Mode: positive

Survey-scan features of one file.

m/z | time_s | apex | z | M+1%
641.281 | 905 | 6.4e1 | - | -
816.455 | 905 | 6.0e1 | - | -
823.527 | 905 | 3.8e1 | - | -
627.293 | 906 | 1.1e2 | 1 | 48
657.285 | 906 | 9.6e1 | - | -
610.436 | 906 | 6.1e1 | - | -
621.655 | 906 | 5.0e1 | - | -
871.407 | 906 | 4.1e1 | - | -
819.454 | 906 | 7.9e1 | - | -
770.481 | 906 | 6.2e1 | - | -
984.589 | 906 | 6.0e1 | - | -
738.496 | 906 | 4.9e1 | - | -
531.372 | 906 | 4.2e1 | - | -
808.551 | 907 | 1.5e2 | - | -
970.615 | 907 | 1.3e2 | 1 | 49
313.274 | 907 | 7.5e1 | - | -
497.244 | 907 | 5.8e1 | - | -
425.373 | 907 | 4.1e1 | - | -
755.483 | 907 | 1.5e2 | - | -
115.965 | 907 | 1.4e2 | - | -
869.417 | 907 | 6.9e1 | - | -
496.245 | 907 | 6.9e1 | 2 | 60
117.962 | 907 | 6.4e1 | - | -
691.447 | 907 | 6.3e1 | - | -
812.426 | 907 | 5.9e1 | - | -
636.438 | 907 | 5.3e1 | - | -
949.523 | 907 | 5.0e1 | 1 | 54
865.418 | 907 | 4.9e1 | - | -
565.426 | 907 | 4.8e1 | 1 | 55
709.469 | 908 | 1.0e2 | 1 | 53
777.441 | 908 | 8.5e1 | - | -
539.380 | 908 | 7.5e1 | 1 | 49
505.192 | 908 | 6.9e1 | - | -
855.502 | 908 | 5.9e1 | - | -
886.506 | 908 | 5.7e1 | - | -
643.458 | 908 | 5.5e1 | - | -
517.367 | 908 | 4.7e1 | - | -
489.352 | 908 | 4.2e1 | - | -
401.202 | 908 | 1.5e2 | 2 | 48
793.448 | 908 | 1.2e2 | - | -
729.463 | 908 | 1.1e2 | - | -
679.369 | 908 | 8.1e1 | - | -
721.404 | 908 | 7.1e1 | - | -
816.470 | 908 | 6.4e1 | - | -
557.387 | 908 | 5.9e1 | - | -
273.257 | 908 | 5.7e1 | - | -
586.440 | 908 | 5.5e1 | - | -
692.442 | 908 | 5.4e1 | - | -
499.338 | 908 | 4.2e1 | - | -
751.372 | 908 | 3.7e1 | - | -
803.468 | 909 | 1.8e2 | 1 | 41
719.409 | 909 | 1.4e2 | - | -
713.379 | 909 | 9.2e1 | - | -
402.201 | 909 | 8.4e1 | - | -
663.382 | 909 | 6.0e1 | - | -
863.524 | 909 | 5.9e1 | - | -
636.427 | 909 | 5.3e1 | 1 | 56
477.320 | 909 | 5.3e1 | - | -
450.261 | 909 | 4.2e1 | - | -
717.420 | 909 | 3.9e1 | - | -
846.499 | 909 | 1.7e2 | - | -
791.479 | 909 | 7.5e1 | - | -
730.447 | 909 | 6.4e1 | - | -
832.503 | 909 | 5.4e1 | - | -
689.412 | 909 | 4.7e1 | - | -
856.526 | 909 | 3.8e1 | - | -
840.544 | 910 | 1.3e2 | 1 | 57
707.462 | 910 | 7.1e1 | - | -
688.305 | 910 | 6.3e1 | - | -
665.398 | 910 | 5.4e1 | - | -
399.163 | 910 | 4.7e1 | - | -
741.482 | 910 | 3.7e1 | - | -
657.295 | 910 | 1.4e2 | - | -
505.203 | 910 | 9.3e1 | 1 | 32
765.479 | 910 | 6.7e1 | - | -
673.433 | 910 | 6.3e1 | - | -
649.407 | 910 | 5.8e1 | - | -
838.539 | 910 | 4.9e1 | - | -
144.984 | 910 | 4.6e1 | - | -
449.267 | 911 | 1.4e2 | - | -
571.475 | 911 | 1.3e2 | - | -
529.388 | 911 | 1.2e2 | 1 | 43
705.424 | 911 | 1.0e2 | - | -
487.227 | 911 | 7.4e1 | - | -
847.495 | 911 | 7.3e1 | 1 | 57
775.519 | 911 | 7.1e1 | - | -
177.055 | 911 | 6.7e1 | - | -
992.555 | 911 | 6.4e1 | - | -
702.465 | 911 | 6.2e1 | - | -
685.282 | 911 | 9.7e1 | 1 | 67
338.277 | 911 | 9.0e1 | - | -
605.248 | 911 | 6.3e1 | - | -
949.508 | 911 | 4.7e1 | - | -
139.988 | 911 | 3.7e1 | - | -
263.240 | 912 | 4.6e1 | - | -
182.962 | 912 | 7.3e1 | - | -
702.474 | 912 | 7.3e1 | - | -
777.429 | 912 | 6.9e1 | - | -
701.278 | 912 | 5.3e1 | - | -
606.257 | 912 | 4.8e1 | - | -
701.443 | 912 | 4.4e1 | - | -
789.501 | 913 | 1.7e2 | 1 | 53
571.471 | 913 | 1.5e2 | 1 | 44
668.281 | 913 | 1.2e2 | - | -
989.540 | 913 | 1.0e2 | - | -
883.499 | 913 | 9.4e1 | - | -
243.885 | 913 | 7.4e1 | - | -
633.425 | 913 | 7.4e1 | - | -
729.444 | 913 | 7.3e1 | - | -
519.399 | 913 | 6.3e1 | - | -
184.986 | 913 | 5.9e1 | - | -
504.243 | 913 | 5.9e1 | - | -
265.110 | 913 | 4.4e1 | - | -
885.529 | 913 | 3.6e1 | - | -
653.251 | 913 | 1.4e2 | 1 | 55
138.980 | 913 | 8.6e1 | - | -
883.513 | 913 | 8.2e1 | - | -
703.285 | 913 | 7.2e1 | - | -
990.531 | 913 | 6.9e1 | - | -
515.363 | 913 | 6.9e1 | 1 | 31
771.495 | 913 | 6.9e1 | - | -
573.488 | 913 | 6.3e1 | - | -
429.372 | 913 | 4.9e1 | - | -
295.120 | 913 | 3.9e1 | - | -
611.240 | 913 | 3.7e1 | - | -
715.197 | 913 | 3.6e1 | - | -
627.465 | 914 | 1.6e2 | - | -
590.486 | 914 | 1.1e2 | 1 | 46
745.468 | 914 | 9.1e1 | - | -
969.600 | 914 | 8.8e1 | - | -
272.118 | 914 | 6.0e1 | 2 | 36
1209.510 | 914 | 5.0e1 | 1 | 87
144.980 | 914 | 3.7e1 | - | -
691.284 | 914 | 9.2e1 | - | -
707.454 | 914 | 7.9e1 | - | -
767.485 | 914 | 7.8e1 | - | -
699.407 | 914 | 7.4e1 | - | -
819.459 | 914 | 7.3e1 | - | -
689.279 | 914 | 6.9e1 | - | -
628.286 | 914 | 6.7e1 | - | -
772.481 | 914 | 4.5e1 | - | -
792.513 | 915 | 1.5e2 | 1 | 58
790.495 | 915 | 9.8e1 | - | -
677.361 | 915 | 9.1e1 | - | -
1213.556 | 915 | 9.0e1 | - | -
409.201 | 915 | 7.0e1 | - | -
735.415 | 915 | 6.8e1 | - | -
117.961 | 915 | 5.5e1 | - | -
645.396 | 915 | 4.5e1 | - | -
636.270 | 915 | 4.1e1 | - | -
692.273 | 915 | 3.9e1 | - | -
757.417 | 915 | 1.8e2 | 1 | 48
806.542 | 915 | 1.6e2 | 1 | 49
968.597 | 915 | 1.3e2 | - | -
861.541 | 915 | 1.3e2 | - | -
717.393 | 915 | 1.1e2 | - | -
675.278 | 915 | 9.5e1 | - | -
719.431 | 915 | 7.3e1 | - | -
555.370 | 915 | 7.1e1 | - | -
469.277 | 915 | 6.1e1 | - | -
631.410 | 915 | 5.9e1 | - | -
741.505 | 915 | 4.1e1 | - | -
409.697 | 915 | 3.8e1 | - | -
627.281 | 916 | 1.6e2 | - | -
609.274 | 916 | 1.5e2 | - | -
276.268 | 916 | 1.4e2 | - | -
639.274 | 916 | 1.3e2 | - | -
743.473 | 916 | 9.1e1 | 1 | 54
798.519 | 916 | 8.8e1 | - | -
804.485 | 916 | 6.8e1 | - | -
775.421 | 916 | 6.6e1 | - | -
391.284 | 916 | 4.9e1 | - | -
726.489 | 916 | 4.4e1 | - | -
791.433 | 916 | 1.2e2 | - | -
608.268 | 916 | 1.0e2 | - | -
594.830 | 916 | 9.9e1 | - | -
595.831 | 916 | 9.2e1 | - | -
638.275 | 916 | 7.7e1 | - | -
1214.553 | 916 | 6.7e1 | 1 | 55
703.274 | 916 | 5.6e1 | - | -
503.358 | 916 | 5.6e1 | - | -
715.415 | 916 | 5.3e1 | - | -
744.474 | 916 | 5.2e1 | - | -
545.399 | 916 | 4.4e1 | - | -
640.269 | 917 | 9.5e1 | - | -
755.446 | 917 | 8.1e1 | - | -
660.427 | 917 | 4.1e1 | - | -
645.271 | 917 | 3.8e1 | - | -
769.563 | 917 | 1.2e2 | - | -
597.492 | 917 | 1.1e2 | - | -
596.480 | 917 | 1.0e2 | - | -
501.366 | 917 | 8.9e1 | - | -
656.270 | 917 | 6.2e1 | - | -
661.272 | 917 | 4.5e1 | - | -
475.307 | 917 | 4.5e1 | - | -
679.237 | 917 | 4.1e1 | - | -
410.194 | 917 | 4.1e1 | - | -
226.178 | 917 | 3.8e1 | - | -
607.268 | 918 | 1.2e2 | - | -
595.020 | 918 | 9.0e1 | - | -
819.448 | 918 | 7.1e1 | - | -
182.960 | 918 | 6.5e1 | - | -
596.715 | 918 | 5.2e1 | - | -
701.453 | 918 | 4.6e1 | - | -
771.478 | 918 | 4.6e1 | - | -
616.260 | 918 | 4.5e1 | - | -
659.277 | 918 | 1.8e2 | - | -
803.481 | 918 | 1.0e2 | - | -
828.523 | 918 | 1.0e2 | - | -
610.282 | 918 | 7.8e1 | - | -
775.525 | 918 | 6.6e1 | - | -
649.206 | 918 | 4.9e1 | - | -
642.274 | 919 | 1.6e2 | - | -
611.287 | 919 | 1.1e2 | 1 | 42
706.429 | 919 | 6.2e1 | - | -
517.371 | 919 | 4.5e1 | - | -
555.375 | 919 | 4.4e1 | - | -
598.503 | 919 | 4.2e1 | - | -
497.423 | 919 | 4.2e1 | - | -
643.274 | 919 | 1.8e2 | - | -
691.285 | 919 | 6.0e1 | - | -
742.490 | 919 | 3.6e1 | - | -
595.475 | 920 | 1.4e2 | - | -
719.413 | 920 | 1.1e2 | - | -
615.263 | 920 | 9.8e1 | - | -
660.286 | 920 | 8.6e1 | - | -
631.245 | 920 | 5.0e1 | - | -
611.446 | 920 | 4.3e1 | - | -
182.964 | 920 | 5.7e1 | - | -
615.416 | 920 | 5.4e1 | - | -
539.376 | 920 | 4.7e1 | - | -
715.202 | 920 | 4.2e1 | - | -
557.388 | 920 | 3.9e1 | - | -
457.347 | 920 | 3.9e1 | - | -
705.418 | 921 | 1.1e2 | - | -
709.464 | 921 | 7.2e1 | - | -
106.907 | 921 | 6.9e1 | - | -
747.463 | 921 | 6.6e1 | - | -
765.456 | 921 | 6.4e1 | - | -
431.253 | 921 | 1.2e2 | - | -
760.425 | 921 | 6.0e1 | - | -
401.201 | 921 | 5.9e1 | 2 | 36
598.487 | 921 | 5.6e1 | - | -
759.435 | 922 | 1.5e2 | - | -
794.524 | 922 | 1.3e2 | - | -
727.477 | 922 | 9.9e1 | 1 | 48
810.534 | 922 | 7.7e1 | - | -
856.517 | 922 | 3.8e1 | - | -
794.513 | 922 | 1.4e2 | - | -
803.471 | 922 | 9.1e1 | - | -
793.451 | 922 | 8.5e1 | - | -
808.542 | 922 | 7.2e1 | - | -
721.421 | 922 | 6.6e1 | - | -
748.450 | 922 | 4.5e1 | - | -
815.482 | 923 | 1.4e2 | 1 | 58
788.500 | 923 | 8.1e1 | - | -
816.500 | 923 | 8.1e1 | - | -
753.405 | 923 | 5.6e1 | - | -
758.574 | 923 | 5.4e1 | - | -
756.555 | 923 | 4.8e1 | - | -
632.409 | 923 | 3.7e1 | - | -
780.531 | 923 | 1.7e2 | 1 | 59
777.440 | 923 | 7.0e1 | - | -
660.303 | 923 | 6.0e1 | - | -
697.386 | 923 | 5.0e1 | - | -
839.504 | 923 | 4.6e1 | - | -
689.406 | 923 | 3.8e1 | - | -
637.291 | 924 | 6.3e1 | - | -
701.431 | 924 | 6.0e1 | - | -
844.475 | 924 | 5.3e1 | - | -
748.468 | 924 | 4.7e1 | - | -
457.348 | 924 | 3.9e1 | - | -
626.448 | 924 | 6.2e1 | - | -
831.476 | 924 | 5.4e1 | - | -
805.510 | 924 | 4.7e1 | - | -
245.880 | 924 | 4.6e1 | - | -
738.485 | 924 | 3.8e1 | - | -
243.884 | 925 | 6.9e1 | - | -
177.054 | 925 | 5.8e1 | - | -
699.416 | 925 | 4.9e1 | - | -
818.479 | 925 | 4.6e1 | - | -
615.403 | 925 | 4.1e1 | - | -
681.392 | 925 | 4.0e1 | - | -
245.882 | 925 | 3.9e1 | - | -
812.531 | 925 | 3.9e1 | - | -
741.468 | 925 | 8.0e1 | - | -
415.316 | 925 | 6.7e1 | - | -
683.427 | 925 | 3.8e1 | - | -
625.448 | 926 | 1.2e2 | - | -
758.565 | 926 | 7.4e1 | - | -
663.387 | 926 | 5.3e1 | - | -
497.417 | 926 | 4.6e1 | 1 | 43
823.543 | 927 | 9.3e1 | - | -
747.460 | 927 | 8.0e1 | - | -
643.444 | 927 | 5.6e1 | - | -
543.404 | 927 | 5.1e1 | 1 | 39
708.450 | 927 | 5.0e1 | - | -
228.194 | 927 | 4.7e1 | - | -
766.472 | 927 | 4.0e1 | - | -
744.458 | 927 | 3.8e1 | - | -
761.468 | 927 | 1.3e2 | 1 | 69
757.423 | 927 | 1.3e2 | 1 | 38
607.300 | 927 | 6.2e1 | - | -
711.363 | 927 | 5.6e1 | - | -
724.482 | 928 | 6.7e1 | - | -
717.391 | 928 | 6.2e1 | - | -
718.386 | 928 | 3.8e1 | - | -
654.270 | 928 | 3.6e1 | - | -
730.464 | 928 | 6.5e1 | - | -
655.274 | 928 | 4.9e1 | - | -
262.255 | 928 | 4.9e1 | - | -
778.514 | 929 | 1.6e2 | - | -
779.506 | 929 | 8.7e1 | - | -
677.361 | 929 | 6.6e1 | - | -
806.526 | 929 | 5.3e1 | 1 | 65
725.494 | 929 | 4.2e1 | - | -
707.456 | 930 | 1.1e2 | - | -
803.488 | 930 | 5.9e1 | - | -
272.273 | 930 | 5.3e1 | - | -
598.483 | 930 | 4.6e1 | - | -
777.444 | 930 | 6.5e1 | - | -
759.436 | 930 | 4.9e1 | - | -
431.258 | 931 | 8.6e1 | 1 | 31
740.513 | 931 | 7.2e1 | - | -
282.281 | 931 | 5.4e1 | - | -
144.983 | 931 | 5.0e1 | - | -
663.385 | 932 | 5.4e1 | - | -
311.257 | 932 | 4.3e1 | - | -
591.485 | 932 | 3.8e1 | - | -
681.400 | 932 | 6.3e1 | - | -
720.448 | 932 | 3.7e1 | - | -
789.493 | 933 | 1.7e2 | - | -
765.460 | 933 | 8.8e1 | 1 | 51
665.402 | 933 | 8.4e1 | 1 | 44
650.415 | 933 | 7.9e1 | - | -
594.285 | 933 | 7.1e1 | - | -
708.458 | 933 | 6.2e1 | - | -
736.489 | 933 | 5.1e1 | - | -
692.424 | 933 | 3.8e1 | - | -
597.486 | 933 | 1.2e2 | - | -
615.397 | 933 | 1.1e2 | - | -
631.401 | 933 | 8.1e1 | - | -
763.451 | 933 | 7.2e1 | - | -
316.205 | 933 | 7.0e1 | - | -
730.478 | 933 | 6.5e1 | - | -
467.276 | 933 | 6.5e1 | - | -
791.501 | 933 | 5.4e1 | - | -
667.416 | 933 | 5.4e1 | - | -
748.470 | 933 | 5.0e1 | - | -
589.252 | 933 | 4.2e1 | - | -
683.441 | 933 | 3.8e1 | - | -
318.219 | 933 | 3.8e1 | - | -
383.257 | 934 | 1.7e2 | 1 | 29
616.413 | 934 | 1.3e2 | - | -
685.260 | 934 | 7.1e1 | - | -
585.442 | 934 | 6.3e1 | - | -
381.243 | 934 | 6.1e1 | - | -
391.283 | 934 | 5.7e1 | - | -
452.291 | 934 | 5.4e1 | - | -
654.260 | 934 | 5.0e1 | - | -
449.270 | 934 | 4.5e1 | - | -
335.263 | 934 | 4.2e1 | - | -
317.211 | 934 | 1.6e2 | - | -
649.416 | 934 | 1.1e2 | - | -
597.482 | 934 | 1.0e2 | - | -
632.403 | 934 | 7.2e1 | - | -
399.254 | 934 | 5.4e1 | - | -
291.192 | 934 | 4.9e1 | - | -
384.340 | 934 | 4.2e1 | - | -
776.512 | 934 | 4.0e1 | - | -
963.603 | 934 | 3.9e1 | - | -
181.122 | 935 | 1.8e2 | - | -
653.266 | 935 | 1.1e2 | - | -
435.289 | 935 | 1.1e2 | - | -
337.269 | 935 | 9.7e1 | - | -
726.487 | 935 | 7.7e1 | - | -
572.472 | 935 | 7.3e1 | - | -
343.225 | 935 | 5.9e1 | - | -
709.474 | 935 | 5.4e1 | - | -
221.153 | 935 | 5.0e1 | - | -
845.500 | 935 | 4.1e1 | - | -
830.509 | 935 | 3.9e1 | - | -
315.197 | 935 | 3.9e1 | - | -
333.206 | 935 | 3.8e1 | - | -
384.254 | 935 | 3.8e1 | - | -
451.287 | 935 | 9.8e1 | - | -
747.455 | 935 | 8.6e1 | - | -
661.401 | 935 | 4.7e1 | - | -
658.418 | 935 | 4.4e1 | - | -
964.620 | 935 | 3.7e1 | - | -
674.443 | 936 | 9.7e1 | - | -
643.456 | 936 | 7.5e1 | 1 | 54
777.430 | 936 | 5.3e1 | - | -
338.342 | 936 | 4.5e1 | - | -
648.407 | 936 | 3.8e1 | - | -
822.549 | 936 | 1.8e2 | 1 | 49
727.438 | 936 | 7.9e1 | - | -
632.416 | 936 | 6.4e1 | - | -
715.470 | 936 | 5.8e1 | - | -
315.192 | 936 | 5.0e1 | - | -
